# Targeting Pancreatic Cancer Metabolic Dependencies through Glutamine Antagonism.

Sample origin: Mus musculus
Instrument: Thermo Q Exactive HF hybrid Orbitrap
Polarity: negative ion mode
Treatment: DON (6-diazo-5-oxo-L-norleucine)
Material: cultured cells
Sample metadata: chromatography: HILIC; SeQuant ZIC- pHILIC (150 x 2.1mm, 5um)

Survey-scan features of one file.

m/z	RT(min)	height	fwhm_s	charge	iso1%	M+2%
121.9170	8.55	2.9e4	9	-	-	-
127.9824	8.57	1.2e5	9	-	-	-
94.9624	8.57	1.1e5	11	-	-	-
189.0871	8.57	4.7e4	18	-	-	-
194.9389	8.57	3.0e4	27	-	-	-
172.9152	8.57	3.0e4	21	-	-	-
154.0568	8.57	3.0e4	9	-	-	-
77.9684	8.59	3.4e4	21	-	-	-
121.9154	8.59	3.1e4	8	-	-	-
167.0567	8.61	1.2e5	148	-	-	-
151.0581	8.61	9.0e4	6	-	-	-
150.9911	8.61	9.0e4	8	-	-	-
75.0076	8.65	3.6e4	21	-	-	-
185.0921	8.65	3.4e4	18	-	-	-
78.0239	8.65	3.0e4	15	-	-	-
127.9833	8.67	1.0e5	6	-	-	-
94.9630	8.67	9.4e4	6	-	-	-
166.0154	8.67	7.2e4	6	-	-	-
173.0446	8.67	2.7e4	62	-	-	-
248.9236	8.67	2.6e4	17	-	-	-
166.0924	8.70	8.5e4	6	-	-	-
89.0415	8.70	4.9e4	13	-	-	-
165.9784	8.70	3.9e4	18	-	-	-
76.9810	8.70	2.9e4	47	-	-	-
172.9978	8.70	2.8e4	30	-	-	-
172.0232	8.72	4.5e4	16	-	-	-
121.8954	8.72	4.2e4	5	-	-	-
157.0499	8.72	3.3e4	68	-	-	-
78.0243	8.72	3.1e4	10	-	-	-
78.0131	8.72	2.6e4	9	-	-	-
121.8729	8.74	3.3e4	10	-	-	-
121.9174	8.74	3.2e4	8	-	-	-
78.0012	8.74	2.6e4	19	-	-	-
150.9911	8.76	6.2e4	8	-	-	-
127.8961	8.76	3.5e4	101	-	-	-
127.9825	8.78	1.5e5	8	-	-	-
94.9625	8.78	1.1e5	8	-	-	-
166.0143	8.78	8.8e4	8	-	-	-
91.0052	8.78	3.9e4	27	-	-	-
157.0491	8.78	3.5e4	58	-	-	-
76.9565	8.78	2.8e4	29	-	-	-
143.0137	8.80	1.3e5	19	-	-	-
310.0346	8.80	4.9e4	24	-	-	-
78.0245	8.80	3.7e4	14	-	-	-
426.1174	8.80	3.3e4	16	-	-	-
82.9529	8.83	4.1e4	82	-	-	-
165.9782	8.83	3.7e4	11	-	-	-
85.0031	8.83	2.8e4	37	-	-	-
166.0150	8.88	8.0e4	6	-	-	-
784.1471	8.88	5.0e4	16	1	32	-
157.1221	8.88	3.6e4	79	-	-	-
121.9190	8.88	3.5e4	6	-	-	-
315.0008	8.88	2.7e4	18	-	-	-
87.0551	8.90	1.1e5	18	-	-	-
404.1042	8.90	7.5e4	22	-	-	-
373.0908	8.90	7.1e4	22	-	-	-
84.0078	8.90	6.6e4	20	-	-	-
121.8952	8.90	4.5e4	8	-	-	-
187.0964	8.90	2.9e4	27	-	-	-
403.1817	8.90	2.9e4	19	-	-	-
165.0273	8.92	7.7e4	14	-	-	-
255.0590	8.92	7.3e4	15	-	-	-
78.0016	8.92	4.1e4	11	-	-	-
279.0978	8.92	3.8e4	24	-	-	-
97.0392	8.92	3.2e4	18	-	-	-
313.0031	8.92	2.6e4	19	-	-	-
136.9899	8.92	2.6e4	67	-	-	-
143.0755	8.94	1.3e5	9	-	-	-
233.1406	8.94	6.6e4	11	-	-	-
101.0341	8.94	5.0e4	15	-	-	-
121.8961	8.94	4.8e4	16	-	-	-
121.8738	8.94	4.5e4	7	-	-	-
121.9188	8.94	3.8e4	5	-	-	-
362.2177	8.94	2.7e4	16	-	-	-
121.0808	8.94	2.7e4	15	-	-	-
134.8641	8.96	6.7e4	31	-	-	-
121.8938	8.96	4.9e4	10	-	-	-
387.0798	8.96	4.0e4	14	-	-	-
77.9684	8.96	3.7e4	7	-	-	-
152.9943	8.96	3.5e4	19	-	-	-
166.0140	8.99	7.7e4	12	-	-	-
78.0247	8.99	3.7e4	16	-	-	-
78.0021	8.99	3.3e4	7	-	-	-
223.7978	8.99	3.1e4	17	-	-	-
129.0057	8.99	2.6e4	35	-	-	-
128.0348	9.01	1.3e5	46	-	-	-
185.0810	9.01	3.5e4	92	-	-	-
89.0414	9.03	5.5e4	30	-	-	-
78.0014	9.03	3.8e4	7	-	-	-
165.9783	9.03	3.5e4	13	-	-	-
282.1686	9.03	3.3e4	12	-	-	-
219.0976	9.03	3.2e4	35	-	-	-
487.5766	9.03	2.8e4	17	-	-	-
116.0934	9.05	1.2e5	9	-	-	-
122.1091	9.05	5.4e4	17	-	-	-
78.0123	9.05	2.9e4	31	-	-	-
116.0481	9.08	9.9e4	9	-	-	-
122.0604	9.08	4.5e4	13	-	-	-
116.9271	9.08	3.0e4	6	-	-	-
173.0446	9.08	2.9e4	25	-	-	-
121.9170	9.10	3.7e4	18	-	-	-
78.0016	9.10	3.4e4	11	-	-	-
127.9831	9.12	1.3e5	16	-	-	-
94.9629	9.12	1.2e5	36	-	-	-
304.0654	9.12	1.0e5	19	-	-	-
166.0151	9.12	8.1e4	32	-	-	-
91.0054	9.12	3.6e4	32	-	-	-
216.9417	9.12	3.4e4	20	-	-	-
165.9784	9.12	3.1e4	36	-	-	-
172.9158	9.12	3.1e4	37	-	-	-
121.8749	9.12	3.0e4	7	-	-	-
78.0026	9.12	2.9e4	5	-	-	-
344.0576	9.12	2.8e4	20	-	-	-
493.1703	9.14	3.9e4	20	1	28	-
77.9684	9.14	3.0e4	11	-	-	-
78.0032	9.14	2.7e4	9	-	-	-
78.0256	9.14	2.6e4	7	-	-	-
168.0492	9.17	9.0e4	52	-	-	-
134.8642	9.17	7.2e4	33	-	-	-
225.9076	9.17	6.3e4	41	-	-	-
282.1710	9.17	4.2e4	19	-	-	-
227.9055	9.17	3.7e4	47	-	-	-
179.0340	9.19	4.7e4	19	-	-	-
114.0760	9.19	4.6e4	9	-	-	-
121.8721	9.19	3.7e4	5	-	-	-
78.0238	9.19	3.5e4	8	-	-	-
179.0551	9.19	3.1e4	70	-	-	-
120.0446	9.19	2.8e4	6	-	-	-
215.0915	9.21	2.7e4	57	-	-	-
116.9332	9.23	7.3e4	88	-	-	-
78.0001	9.23	3.9e4	10	-	-	-
96.9761	9.25	9.0e4	8	-	-	-
288.0205	9.25	6.5e4	15	-	-	-
78.0228	9.25	3.9e4	7	-	-	-
194.9388	9.27	3.1e4	34	-	-	-
377.1408	9.27	2.8e4	92	-	-	-
169.0974	9.30	1.5e5	33	-	-	-
120.0451	9.30	4.1e4	11	-	-	-
325.1428	9.30	2.8e4	13	-	-	-
251.1004	9.30	2.7e4	11	-	-	-
242.1751	9.30	2.6e4	104	-	-	-
167.0569	9.32	9.2e4	23	-	-	-
145.0610	9.32	5.2e4	21	-	-	-
121.8701	9.32	3.7e4	7	-	-	-
77.9684	9.32	3.2e4	35	-	-	-
76.9568	9.32	3.0e4	43	-	-	-
89.0415	9.34	5.3e4	12	-	-	-
242.0789	9.34	5.1e4	15	-	-	-
121.9142	9.34	3.7e4	14	-	-	-
327.0587	9.34	3.7e4	16	-	-	-
175.0715	9.36	1.0e5	35	-	-	-
121.8919	9.36	4.2e4	13	-	-	-
77.9990	9.36	3.3e4	7	-	-	-
157.0495	9.36	3.3e4	20	-	-	-
145.0605	9.38	5.4e4	19	-	-	-
106.0398	9.38	3.0e4	11	-	-	-
105.0180	9.40	9.8e4	18	-	-	-
121.8930	9.40	4.3e4	15	-	-	-
91.0363	9.40	3.4e4	10	-	-	-
78.0002	9.40	2.9e4	6	-	-	-
149.0447	9.42	3.8e4	19	-	-	-
265.1471	9.44	5.6e4	138	-	-	-
78.0233	9.44	3.5e4	5	-	-	-
121.8710	9.44	3.4e4	9	-	-	-
77.9997	9.44	3.0e4	5	-	-	-
212.0226	9.46	8.1e4	18	-	-	-
93.0332	9.46	3.7e4	27	-	-	-
121.9159	9.46	3.7e4	14	-	-	-
151.0600	9.49	3.8e4	16	-	-	-
392.1664	9.49	3.8e4	25	-	-	-
367.1167	9.49	3.4e4	40	-	-	-
180.1098	9.51	1.3e5	14	1	8	-
180.0230	9.51	9.4e4	8	1	14	-
190.1409	9.51	8.7e4	6	-	-	-
190.0467	9.51	6.1e4	8	-	-	-
216.0980	9.51	5.5e4	17	-	-	-
121.8958	9.51	4.6e4	6	-	-	-
163.0391	9.51	4.2e4	14	-	-	-
121.9181	9.51	3.5e4	7	-	-	-
78.0240	9.51	3.4e4	11	-	-	-
369.1088	9.51	2.9e4	19	-	-	-
401.1802	9.54	1.6e5	16	-	-	-
259.1290	9.54	9.0e4	28	-	-	-
195.9991	9.54	6.7e4	84	-	-	-
228.0981	9.54	5.9e4	14	-	-	-
89.0415	9.54	5.3e4	20	-	-	-
259.0037	9.54	4.3e4	11	-	-	-
415.1301	9.54	3.8e4	12	-	-	-
365.0572	9.54	3.0e4	16	-	-	-
406.9007	9.54	3.0e4	17	-	-	-
409.1222	9.54	2.9e4	13	-	-	-
78.0133	9.54	2.8e4	7	-	-	-
189.0897	9.56	1.8e5	13	-	-	-
403.1755	9.56	1.1e5	12	-	-	-
94.9958	9.56	8.1e4	9	-	-	-
131.0448	9.56	3.4e4	22	-	-	-
265.0433	9.56	3.2e4	10	-	-	-
422.1765	9.58	5.9e4	22	-	-	-
246.1085	9.58	5.1e4	20	1	16	-
242.0401	9.58	4.7e4	22	-	-	-
